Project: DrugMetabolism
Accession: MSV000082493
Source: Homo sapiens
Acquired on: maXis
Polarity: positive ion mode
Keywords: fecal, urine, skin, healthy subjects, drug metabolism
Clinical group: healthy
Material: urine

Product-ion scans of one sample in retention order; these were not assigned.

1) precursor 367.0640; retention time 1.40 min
365.135 1.00 / 365.182 0.11 / 306.987 0.11
308.980 0.11 / 187.068 0.10 / 300.987 0.09
277.055 0.08 / 224.998 0.07 / 304.972 0.06
271.036 0.05 / 191.027 0.05 / 292.912 0.05
286.980 0.04

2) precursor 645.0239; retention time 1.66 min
645.015 1.00 / 436.983 0.44 / 331.182 0.31
473.865 0.29 / 254.869 0.27 / 572.938 0.23
528.758 0.21 / 164.920 0.20 / 535.755 0.20
239.972 0.19 / 422.915 0.19 / 317.883 0.18
353.339 0.18 / 394.850 0.18 / 483.097 0.18
535.783 0.18 / 328.937 0.17

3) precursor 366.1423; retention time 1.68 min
366.141 1.00 / 314.878 0.75 / 289.969 0.57
244.886 0.53 / 277.957 0.53 / 205.000 0.47
190.884 0.43 / 364.176 0.35

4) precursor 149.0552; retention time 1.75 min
149.057 1.00 / 105.029 0.14 / 104.003 0.06
106.034 0.06

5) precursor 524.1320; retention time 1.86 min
214.052 1.00 / 524.139 0.43 / 167.091 0.39
152.068 0.13 / 311.086 0.11 / 216.048 0.10
215.056 0.09 / 135.054 0.09 / 326.010 0.06
168.094 0.06 / 136.082 0.06 / 167.019 0.06
167.065 0.06 / 240.097 0.06 / 348.988 0.06
329.922 0.06 / 165.008 0.06 / 184.046 0.06

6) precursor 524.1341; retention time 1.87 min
214.052 1.00 / 215.054 0.33 / 167.091 0.32
152.069 0.23 / 524.132 0.22 / 311.087 0.13
184.094 0.11 / 216.047 0.11 / 337.100 0.10
168.093 0.07 / 426.952 0.07 / 367.922 0.05
429.176 0.05 / 388.900 0.05 / 450.850 0.05
380.010 0.04 / 496.028 0.04 / 332.071 0.04

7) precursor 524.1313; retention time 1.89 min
214.053 1.00 / 167.091 0.18 / 524.138 0.16
196.038 0.12 / 184.092 0.08 / 164.920 0.08
180.008 0.07 / 153.068 0.05 / 215.050 0.05
216.050 0.05 / 151.078 0.05 / 311.090 0.04
166.087 0.04 / 330.088 0.04 / 390.438 0.04
138.089 0.04 / 246.070 0.04 / 312.094 0.03

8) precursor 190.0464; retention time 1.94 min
190.049 1.00 / 162.052 0.26 / 154.095 0.11
172.038 0.10 / 118.935 0.08 / 167.975 0.08
120.078 0.07 / 181.028 0.06 / 144.037 0.05

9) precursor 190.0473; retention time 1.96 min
190.048 1.00 / 162.052 0.35 / 163.060 0.04
144.040 0.03 / 165.984 0.03 / 163.026 0.02
105.030 0.02

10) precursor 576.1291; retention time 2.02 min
415.081 1.00 / 397.069 0.33 / 236.026 0.22
254.032 0.16 / 398.074 0.10 / 416.089 0.10
401.062 0.09 / 372.091 0.08 / 327.109 0.07
371.074 0.07 / 259.033 0.07 / 371.111 0.07
218.015 0.06 / 266.026 0.05 / 420.083 0.05
174.019 0.05 / 180.062 0.05 / 211.040 0.05

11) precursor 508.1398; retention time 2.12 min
198.055 1.00 / 151.095 0.47 / 199.064 0.11
311.087 0.09 / 152.101 0.07 / 168.094 0.07
181.062 0.07 / 294.840 0.07 / 502.427 0.06
170.067 0.06 / 385.155 0.06 / 393.084 0.06
382.924 0.06 / 385.125 0.06 / 217.041 0.05
313.101 0.05 / 346.883 0.05 / 109.028 0.05

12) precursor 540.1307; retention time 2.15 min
198.056 1.00 / 540.128 0.40 / 538.145 0.33
151.095 0.20 / 195.020 0.18 / 364.100 0.18
168.101 0.17 / 362.120 0.09 / 199.062 0.08
165.059 0.08 / 169.105 0.08 / 287.097 0.08
337.101 0.07 / 108.079 0.07 / 136.070 0.07
341.096 0.07 / 313.078 0.05 / 274.045 0.04
